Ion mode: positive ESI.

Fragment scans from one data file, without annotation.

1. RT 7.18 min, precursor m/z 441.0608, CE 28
97.028  100
171.065  100

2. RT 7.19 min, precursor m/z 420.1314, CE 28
155.016  100

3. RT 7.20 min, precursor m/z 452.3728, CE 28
145.101  31
251.179  42
381.314  100
382.318  33
399.324  36
417.336  60

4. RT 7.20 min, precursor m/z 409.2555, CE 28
355.262  26
409.255  100

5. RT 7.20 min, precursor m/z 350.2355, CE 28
140.037  100
350.235  12

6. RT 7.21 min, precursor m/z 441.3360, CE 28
95.086  53
109.101  51
165.091  100
441.330  99

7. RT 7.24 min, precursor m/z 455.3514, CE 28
191.179  49
455.355  100

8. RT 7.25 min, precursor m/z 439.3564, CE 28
95.086  43
107.085  31
109.101  37
121.101  30
439.360  100

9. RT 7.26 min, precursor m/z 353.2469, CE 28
335.236  8
353.247  100

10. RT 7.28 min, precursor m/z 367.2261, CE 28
97.065  32
367.226  100

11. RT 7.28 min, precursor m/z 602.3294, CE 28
286.068  100
602.327  34

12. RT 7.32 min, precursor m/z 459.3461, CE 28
423.325  100
441.335  88

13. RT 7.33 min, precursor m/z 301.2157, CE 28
121.101  100
255.210  41
301.216  80

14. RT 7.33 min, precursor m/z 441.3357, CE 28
423.325  28
441.335  100

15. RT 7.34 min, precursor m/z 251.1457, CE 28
93.037  100
233.135  53

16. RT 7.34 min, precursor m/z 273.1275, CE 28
273.127  100

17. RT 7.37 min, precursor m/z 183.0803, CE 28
105.033  100
113.964  19
183.080  27

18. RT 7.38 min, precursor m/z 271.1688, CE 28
109.065  100
213.127  85
271.169  87

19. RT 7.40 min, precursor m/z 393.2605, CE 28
393.260  100

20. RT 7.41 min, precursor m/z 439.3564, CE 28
439.357  100

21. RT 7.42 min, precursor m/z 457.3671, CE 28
95.086  68
109.101  53
135.117  40
457.372  100

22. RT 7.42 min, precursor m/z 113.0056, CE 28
72.937  22
85.011  100
86.060  16
90.948  12
113.006  54

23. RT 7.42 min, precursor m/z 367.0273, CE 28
85.011  40
155.016  38
195.008  100
285.024  51
367.026  37

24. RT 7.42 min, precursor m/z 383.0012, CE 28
383.000  100

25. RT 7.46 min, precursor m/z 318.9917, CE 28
290.997  93
292.001  14
292.994  17
318.992  100

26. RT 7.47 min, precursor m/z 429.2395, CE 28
428.316  11
429.239  100

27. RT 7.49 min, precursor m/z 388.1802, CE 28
257.107  13
388.180  100

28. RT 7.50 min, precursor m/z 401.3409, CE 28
109.101  27
383.330  57
401.341  100

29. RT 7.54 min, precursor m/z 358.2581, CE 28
150.054  72
178.086  100

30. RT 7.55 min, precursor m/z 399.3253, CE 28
398.341  100
399.324  54

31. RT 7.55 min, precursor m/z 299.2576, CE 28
60.045  48
71.086  48
299.257  100

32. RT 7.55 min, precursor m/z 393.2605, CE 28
392.293  28
392.337  17
393.259  100

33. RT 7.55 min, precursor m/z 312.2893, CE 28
86.060  50
294.279  100

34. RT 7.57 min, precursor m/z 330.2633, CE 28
295.226  100

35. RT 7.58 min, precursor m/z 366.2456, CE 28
88.076  62
135.080  100
136.083  8
366.245  48

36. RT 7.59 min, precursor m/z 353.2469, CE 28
353.247  100

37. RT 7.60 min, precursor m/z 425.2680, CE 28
265.158  25
266.162  5
425.268  100

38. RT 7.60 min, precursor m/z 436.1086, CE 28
75.044  28
93.055  60
113.005  100
132.044  32
145.032  57
187.042  97

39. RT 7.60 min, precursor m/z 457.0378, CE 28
145.031  100
285.019  98

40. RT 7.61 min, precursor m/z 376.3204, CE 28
309.186  100
358.312  95

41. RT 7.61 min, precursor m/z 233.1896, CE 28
159.117  50
215.179  100
233.189  96

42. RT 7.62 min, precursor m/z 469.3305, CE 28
423.325  100
469.332  61

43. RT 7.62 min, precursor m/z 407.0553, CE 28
407.057  100

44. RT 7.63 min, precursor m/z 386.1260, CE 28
105.033  100
113.005  15
249.057  32

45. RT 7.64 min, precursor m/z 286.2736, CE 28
240.268  100
241.271  16
286.273  29

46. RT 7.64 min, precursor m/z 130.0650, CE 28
130.065  100

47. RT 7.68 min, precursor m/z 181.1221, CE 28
125.060  32
181.122  100

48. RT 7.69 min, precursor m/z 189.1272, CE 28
174.104  11
189.127  100

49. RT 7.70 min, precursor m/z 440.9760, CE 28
95.086  99
109.101  100

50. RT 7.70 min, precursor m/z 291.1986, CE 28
69.070  46
83.086  45
95.085  38
97.101  35
209.189  100
227.200  45
291.197  65

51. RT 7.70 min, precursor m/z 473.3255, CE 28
165.091  68
455.314  100

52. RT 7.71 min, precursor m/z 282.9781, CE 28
105.033  100
106.037  14

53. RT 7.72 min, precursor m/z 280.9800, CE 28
105.033  100
106.037  6

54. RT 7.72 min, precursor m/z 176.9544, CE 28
97.028  6
98.036  40
119.049  10
134.944  19
176.954  100

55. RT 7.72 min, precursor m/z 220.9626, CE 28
98.036  12
177.957  6
178.952  100

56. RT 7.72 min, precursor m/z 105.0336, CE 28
53.039  22
62.929  100
64.928  48
95.049  35
105.033  46

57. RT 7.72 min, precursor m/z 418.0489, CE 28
105.033  100
176.954  51
341.001  28

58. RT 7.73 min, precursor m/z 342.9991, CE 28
105.033  100
106.037  12
176.954  3
178.952  36
342.997  4

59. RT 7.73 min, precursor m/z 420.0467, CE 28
105.033  100
178.952  47

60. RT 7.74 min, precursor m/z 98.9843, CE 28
88.503  18
98.984  100

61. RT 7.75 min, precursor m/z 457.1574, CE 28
457.159  100

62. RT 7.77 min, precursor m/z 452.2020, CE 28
93.055  100

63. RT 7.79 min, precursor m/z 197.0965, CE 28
105.033  100
119.049  37
180.081  12

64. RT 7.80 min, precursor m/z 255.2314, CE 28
255.209  100

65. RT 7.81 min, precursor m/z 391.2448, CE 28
149.023  7
176.954  7
391.244  100

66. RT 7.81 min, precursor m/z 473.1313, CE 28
473.132  100

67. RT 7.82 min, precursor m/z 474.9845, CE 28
178.952  100
302.966  39
474.985  33

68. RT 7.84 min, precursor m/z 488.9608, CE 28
488.960  100

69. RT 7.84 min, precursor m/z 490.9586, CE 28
490.959  100

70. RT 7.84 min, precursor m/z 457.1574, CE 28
457.157  100

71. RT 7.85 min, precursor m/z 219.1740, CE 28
141.001  7
219.174  100

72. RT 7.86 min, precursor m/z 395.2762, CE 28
394.309  39
395.274  100

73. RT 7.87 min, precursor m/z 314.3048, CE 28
60.045  68
296.294  72
314.305  100

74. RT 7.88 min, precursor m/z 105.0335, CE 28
53.039  16
62.929  100
64.928  43
95.049  29
105.033  53

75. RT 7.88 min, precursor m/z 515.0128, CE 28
105.033  100

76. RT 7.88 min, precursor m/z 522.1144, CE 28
105.034  100
178.952  54

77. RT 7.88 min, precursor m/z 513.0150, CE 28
97.028  68
105.033  100
139.039  67
452.994  45
513.014  40

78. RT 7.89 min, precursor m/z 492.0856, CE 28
105.034  100
176.954  52

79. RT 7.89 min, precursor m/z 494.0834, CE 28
105.033  100
178.952  71

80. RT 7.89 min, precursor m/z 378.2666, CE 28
140.037  100
378.266  10

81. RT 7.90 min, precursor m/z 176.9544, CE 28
97.029  7
98.036  45
119.049  8
134.944  18
176.954  100

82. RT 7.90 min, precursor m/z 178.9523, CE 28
98.036  37
119.049  16
136.942  23
178.952  100

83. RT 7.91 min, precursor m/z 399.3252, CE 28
95.086  30
107.085  26
109.101  29
121.101  27
399.322  100

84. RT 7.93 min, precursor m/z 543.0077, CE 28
97.028  57
105.033  55
139.039  58
461.083  45
543.007  100

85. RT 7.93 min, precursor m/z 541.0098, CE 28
97.028  67
105.033  60
139.039  78
321.096  26
461.083  37
541.009  100

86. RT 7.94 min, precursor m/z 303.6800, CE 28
57.070  100
71.086  64
81.070  28
85.101  38
95.086  70
109.101  45
167.983  43
183.174  35
257.210  44

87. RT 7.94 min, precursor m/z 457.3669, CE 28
95.086  61
203.178  56
457.374  100

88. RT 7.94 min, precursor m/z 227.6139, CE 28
57.070  59
190.001  100

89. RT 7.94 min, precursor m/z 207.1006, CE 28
57.070  100
71.086  60
95.086  57
190.000  72
190.998  74

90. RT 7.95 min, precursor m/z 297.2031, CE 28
297.203  100

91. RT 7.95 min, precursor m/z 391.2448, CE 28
391.245  100
